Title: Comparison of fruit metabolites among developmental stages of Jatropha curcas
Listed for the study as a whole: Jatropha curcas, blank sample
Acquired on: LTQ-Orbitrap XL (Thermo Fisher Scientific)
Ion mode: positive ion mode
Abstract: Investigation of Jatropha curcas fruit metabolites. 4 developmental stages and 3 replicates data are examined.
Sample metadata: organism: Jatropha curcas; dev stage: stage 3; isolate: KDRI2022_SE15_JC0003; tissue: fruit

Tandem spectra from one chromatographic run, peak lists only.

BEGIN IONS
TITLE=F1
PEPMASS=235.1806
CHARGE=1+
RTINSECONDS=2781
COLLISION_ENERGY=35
86.035 100
87.126 6
END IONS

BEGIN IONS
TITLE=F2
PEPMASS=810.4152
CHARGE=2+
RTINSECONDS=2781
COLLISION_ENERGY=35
308.226 3
665.784 6
666.399 5
667.001 3
679.786 26
680.534 28
681.414 3
722.687 11
723.640 3
727.708 4
736.603 100
737.593 18
788.133 17
789.162 4
793.116 5
794.057 4
801.945 29
994.356 4
995.423 3
1065.453 7
1066.470 4
1164.512 20
1165.487 10
1166.402 3
1221.477 6
1222.509 5
END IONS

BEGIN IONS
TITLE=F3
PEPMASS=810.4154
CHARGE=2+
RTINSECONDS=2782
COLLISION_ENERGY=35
308.126 4
456.191 3
555.275 2
666.110 15
667.095 3
680.030 51
681.007 10
722.386 9
723.172 12
727.688 3
728.443 2
736.539 100
737.525 22
787.779 8
788.392 7
789.038 5
792.798 4
793.643 6
801.743 12
994.416 4
995.433 2
1065.395 8
1066.510 5
1164.452 22
1165.468 11
1166.504 4
1221.437 7
1222.523 5
1223.554 3
END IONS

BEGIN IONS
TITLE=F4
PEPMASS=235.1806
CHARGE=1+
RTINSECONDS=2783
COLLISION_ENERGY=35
86.058 100
87.089 6
END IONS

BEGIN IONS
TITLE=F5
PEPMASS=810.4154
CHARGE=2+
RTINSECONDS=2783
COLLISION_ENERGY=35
308.199 3
456.141 2
666.109 13
667.098 2
679.854 25
680.494 31
681.560 3
722.649 11
723.628 2
728.518 2
736.609 100
737.612 18
788.067 14
789.086 2
793.251 5
794.006 3
801.711 22
802.458 7
994.427 4
995.457 3
1065.406 7
1066.469 4
1164.415 16
1165.518 11
1166.548 4
1221.502 7
1222.491 5
END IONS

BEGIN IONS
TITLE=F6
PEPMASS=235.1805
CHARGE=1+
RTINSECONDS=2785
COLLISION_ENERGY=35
86.048 100
87.052 7
END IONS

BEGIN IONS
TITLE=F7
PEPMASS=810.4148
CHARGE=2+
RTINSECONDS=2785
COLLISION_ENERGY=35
308.228 2
456.272 2
665.858 7
666.579 7
680.083 51
681.092 11
722.400 9
723.131 7
727.661 3
736.568 100
737.593 22
788.087 15
789.036 4
793.460 6
794.502 2
801.747 25
802.456 7
994.425 5
995.475 2
1065.397 9
1066.492 5
1164.483 20
1165.560 11
1166.523 4
1221.502 6
1222.467 5
1223.471 2
END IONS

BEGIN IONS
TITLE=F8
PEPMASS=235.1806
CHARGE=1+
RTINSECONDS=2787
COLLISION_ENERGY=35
86.012 100
87.044 6
END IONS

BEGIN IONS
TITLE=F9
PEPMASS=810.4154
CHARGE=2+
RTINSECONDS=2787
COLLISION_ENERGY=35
308.258 3
456.271 2
538.131 2
666.115 12
666.979 3
680.072 47
681.114 11
722.596 11
723.573 3
727.765 3
736.546 100
737.534 22
787.850 9
788.617 12
793.203 5
794.154 5
801.789 24
802.564 7
994.370 5
995.355 2
1065.495 8
1066.438 5
1164.487 20
1165.525 11
1166.488 4
1221.488 8
1222.566 6
1223.579 2
END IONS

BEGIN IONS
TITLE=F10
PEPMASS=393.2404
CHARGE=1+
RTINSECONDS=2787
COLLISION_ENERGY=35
154.985 100
239.252 9
END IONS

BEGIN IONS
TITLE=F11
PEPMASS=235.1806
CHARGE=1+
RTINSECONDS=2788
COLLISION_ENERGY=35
86.093 100
87.048 6
END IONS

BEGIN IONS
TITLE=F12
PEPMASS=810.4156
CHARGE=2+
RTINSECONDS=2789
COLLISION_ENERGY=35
308.164 2
666.051 13
667.043 3
679.862 30
680.674 31
722.302 6
722.927 7
723.574 3
728.000 4
736.568 100
737.578 22
787.794 10
788.574 11
793.043 5
794.016 4
801.791 28
802.498 6
994.444 4
995.450 3
1065.409 8
1066.408 5
1164.433 18
1165.464 12
1166.562 5
1221.565 8
1222.513 5
1223.451 2
END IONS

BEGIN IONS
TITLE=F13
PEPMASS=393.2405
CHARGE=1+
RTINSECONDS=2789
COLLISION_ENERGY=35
154.982 100
239.087 11
END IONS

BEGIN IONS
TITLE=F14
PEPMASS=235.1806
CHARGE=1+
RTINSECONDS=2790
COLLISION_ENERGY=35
86.039 100
87.061 6
END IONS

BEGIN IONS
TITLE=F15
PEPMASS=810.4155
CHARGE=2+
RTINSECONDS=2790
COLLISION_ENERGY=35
308.267 4
456.291 2
538.245 2
555.405 2
666.043 13
667.133 3
680.075 47
681.025 12
722.627 13
723.460 4
727.706 3
728.498 2
736.547 100
737.528 22
788.130 17
788.880 3
793.300 5
794.227 3
801.807 26
802.551 6
994.383 4
995.393 2
1065.409 8
1066.437 4
1164.440 20
1165.542 9
1166.508 4
1221.498 7
1222.472 6
END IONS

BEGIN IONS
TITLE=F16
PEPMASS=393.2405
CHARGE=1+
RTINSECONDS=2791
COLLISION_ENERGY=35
155.027 100
239.253 9
END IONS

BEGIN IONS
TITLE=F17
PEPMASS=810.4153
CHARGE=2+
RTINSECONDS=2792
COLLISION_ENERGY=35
308.222 2
456.229 2
666.071 10
667.155 2
679.822 23
680.597 33
722.592 12
723.561 4
727.741 4
728.594 3
736.592 100
737.565 18
788.108 14
789.054 3
793.165 6
794.019 4
801.910 14
994.310 4
995.417 2
1065.450 7
1066.436 5
1164.492 18
1165.471 12
1166.435 5
1221.516 7
1222.573 6
END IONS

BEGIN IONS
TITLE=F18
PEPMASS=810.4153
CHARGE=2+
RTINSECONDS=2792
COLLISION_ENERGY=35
308.298 3
555.326 2
666.109 12
666.957 4
679.762 30
680.570 33
681.720 3
722.624 14
723.870 3
727.823 2
736.550 100
737.513 23
787.801 7
788.563 11
792.844 3
793.711 6
801.959 33
994.393 5
1065.476 8
1066.394 5
1164.430 18
1165.458 12
1166.469 4
1221.446 7
1222.498 6
1223.560 2
END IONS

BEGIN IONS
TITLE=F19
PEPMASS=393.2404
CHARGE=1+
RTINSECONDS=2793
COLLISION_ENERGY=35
155.026 100
239.254 8
END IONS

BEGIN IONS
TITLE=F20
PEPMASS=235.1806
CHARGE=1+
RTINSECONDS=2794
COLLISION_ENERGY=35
86.038 100
87.064 6
END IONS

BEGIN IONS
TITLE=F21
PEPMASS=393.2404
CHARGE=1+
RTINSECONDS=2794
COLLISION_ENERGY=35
154.969 100
239.038 12
END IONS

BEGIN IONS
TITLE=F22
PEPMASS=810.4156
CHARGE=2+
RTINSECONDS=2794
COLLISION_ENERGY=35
308.267 3
456.191 2
666.179 15
667.007 3
679.782 26
680.555 39
722.701 15
723.644 2
727.783 3
736.675 100
737.488 16
788.253 15
788.989 4
793.291 5
794.120 3
802.045 54
802.966 5
994.401 3
995.424 3
1065.441 8
1066.467 6
1164.402 18
1165.536 16
1166.558 4
1221.451 8
1222.477 6
1223.507 2
END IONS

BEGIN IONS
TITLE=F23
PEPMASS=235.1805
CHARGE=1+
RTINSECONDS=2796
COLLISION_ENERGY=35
86.073 100
87.026 5
END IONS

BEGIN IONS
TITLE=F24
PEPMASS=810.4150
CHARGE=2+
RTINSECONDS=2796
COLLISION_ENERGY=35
308.336 4
439.045 3
456.250 3
538.541 3
555.232 3
626.136 2
666.027 14
667.040 4
671.508 2
679.841 40
680.549 40
681.382 5
722.582 17
727.597 4
728.670 3
736.295 80
737.045 100
738.020 7
780.172 2
787.835 15
788.590 16
793.132 9
794.065 6
795.314 2
801.394 9
802.044 39
803.035 3
994.324 5
995.301 3
1065.477 13
1066.479 6
1164.476 27
1165.506 15
1166.471 6
1221.569 12
1222.556 9
END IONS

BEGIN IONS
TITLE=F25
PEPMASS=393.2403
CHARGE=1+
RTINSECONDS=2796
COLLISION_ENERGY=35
154.983 100
238.989 12
END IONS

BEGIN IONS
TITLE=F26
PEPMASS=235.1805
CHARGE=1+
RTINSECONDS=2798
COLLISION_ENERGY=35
86.038 100
87.059 6
END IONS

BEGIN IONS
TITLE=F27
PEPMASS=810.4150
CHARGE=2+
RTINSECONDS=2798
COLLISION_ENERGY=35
308.253 4
438.983 3
456.307 4
538.291 2
555.337 2
609.339 2
626.246 3
666.119 21
667.062 4
679.797 45
680.430 37
681.182 17
722.667 20
723.696 6
727.667 4
728.642 4
736.374 99
737.157 100
788.124 29
789.139 6
792.744 3
793.379 7
794.050 5
801.394 9
802.057 39
994.387 8
995.421 3
1065.446 14
1066.455 7
1067.487 2
1164.401 29
1165.528 20
1166.491 7
1221.506 11
1222.588 9
1223.563 3
END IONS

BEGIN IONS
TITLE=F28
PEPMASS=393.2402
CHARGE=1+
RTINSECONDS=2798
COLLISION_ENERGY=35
155.007 100
239.095 11
END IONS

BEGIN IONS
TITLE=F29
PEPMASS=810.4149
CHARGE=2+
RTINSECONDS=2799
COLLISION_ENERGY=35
308.138 5
439.260 3
456.212 4
538.320 2
555.293 3
666.079 19
667.060 6
680.049 81
680.998 18
722.821 26
728.017 6
736.336 100
737.129 89
787.815 16
788.606 11
793.103 12
794.171 6
801.688 17
802.556 3
994.467 5
995.448 2
1065.525 10
1066.434 8
1164.481 27
1165.501 18
1166.479 7
1221.493 11
1222.567 9
1223.609 3
END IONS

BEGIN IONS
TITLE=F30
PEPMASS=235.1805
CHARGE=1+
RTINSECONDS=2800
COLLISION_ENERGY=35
86.058 100
87.100 6
END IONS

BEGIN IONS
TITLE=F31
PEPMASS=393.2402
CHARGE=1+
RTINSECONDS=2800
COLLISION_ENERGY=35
149.132 2
154.982 100
239.082 10
END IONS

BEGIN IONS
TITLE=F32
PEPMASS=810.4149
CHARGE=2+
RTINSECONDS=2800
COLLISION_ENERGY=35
308.219 3
456.301 3
538.262 3
666.144 18
666.948 5
680.130 63
680.988 15
722.356 7
723.044 14
727.753 2
728.580 3
736.369 46
737.047 100
787.875 7
788.614 15
793.342 6
794.146 3
801.850 37
802.504 37
994.469 4
995.425 3
1065.364 8
1066.419 8
1067.459 2
1164.471 20
1165.515 21
1166.459 5
1221.433 8
1222.430 10
1223.566 4
END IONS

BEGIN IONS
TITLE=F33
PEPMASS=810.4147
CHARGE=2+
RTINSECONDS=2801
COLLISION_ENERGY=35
308.216 4
439.281 2
456.217 4
538.356 4
555.427 3
665.810 15
666.660 15
679.772 49
680.476 43
681.466 6
682.736 2
722.613 25
723.681 6
727.650 6
728.295 5
736.384 100
737.119 96
764.064 3
788.060 25
788.934 5
793.143 11
793.957 7
801.398 6
802.109 19
994.391 6
995.409 5
1065.383 14
1066.421 10
1136.484 2
1164.422 37
1165.483 20
1166.519 7
1221.494 15
1222.486 9
1223.558 3
1358.655 3
END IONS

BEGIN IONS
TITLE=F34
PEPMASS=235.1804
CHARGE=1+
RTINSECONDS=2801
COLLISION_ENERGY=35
86.043 100
87.082 6
END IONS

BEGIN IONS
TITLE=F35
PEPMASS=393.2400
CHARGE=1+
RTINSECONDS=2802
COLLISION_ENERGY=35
154.972 100
239.053 11
END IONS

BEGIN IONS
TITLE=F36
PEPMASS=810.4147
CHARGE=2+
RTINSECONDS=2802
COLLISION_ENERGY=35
308.140 4
456.174 2
665.809 5
666.501 14
680.133 59
681.001 15
722.388 5
723.070 18
727.763 3
728.488 3
736.088 5
736.707 100
737.475 28
788.221 14
788.997 6
793.585 6
794.460 2
801.788 31
802.502 36
994.394 4
995.515 4
1065.415 8
1066.437 8
1164.446 17
1165.458 19
1166.457 6
1221.413 7
1222.483 9
1223.448 3
1359.508 2
END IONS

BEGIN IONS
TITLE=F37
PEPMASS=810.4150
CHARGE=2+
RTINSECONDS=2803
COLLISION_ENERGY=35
308.164 3
665.922 7
666.596 7
680.101 51
680.950 9
681.674 3
722.622 13
723.589 4
727.761 4
736.600 100
737.533 23
787.844 8
788.540 12
793.066 5
794.118 4
801.891 15
994.366 4
995.405 3
1065.476 8
1066.510 4
1067.369 2
1164.498 18
1165.517 12
1166.418 4
1221.560 8
1222.577 5
END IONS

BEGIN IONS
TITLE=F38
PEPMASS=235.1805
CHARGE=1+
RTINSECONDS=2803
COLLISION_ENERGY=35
86.040 100
87.055 6
END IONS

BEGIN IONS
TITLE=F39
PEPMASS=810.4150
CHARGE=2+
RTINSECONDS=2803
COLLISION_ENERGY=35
308.203 4
439.191 3
456.236 4
538.214 2
555.263 3
609.503 2
666.108 19
666.879 4
671.209 2
679.832 45
680.682 46
722.686 20
723.624 5
727.713 4
728.709 4
736.396 100
737.046 91
738.016 9
788.151 26
789.041 7
789.794 2
793.309 9
794.388 5
801.745 42
802.478 12
994.434 8
995.343 3
1065.458 14
1066.558 8
1164.451 30
1165.510 17
1166.491 6
1221.511 14
1222.530 9
1223.393 3
1358.651 2
END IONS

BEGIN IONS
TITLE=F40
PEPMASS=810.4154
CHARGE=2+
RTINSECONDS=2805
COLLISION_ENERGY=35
308.201 5
439.385 2
456.154 4
538.362 2
626.312 2
666.116 17
666.943 4
671.611 2
679.751 44
680.498 43
681.456 6
722.594 21
723.636 4
727.751 7
728.599 2
736.339 79
737.081 100
788.079 24
788.935 5
793.555 8
794.543 2
801.367 5
801.975 18
994.325 5
995.328 4
1065.390 13
1066.473 7
1067.521 2
1164.426 26
1165.481 18
1166.426 7
1221.448 12
1222.473 9
1223.553 5
1358.473 2
END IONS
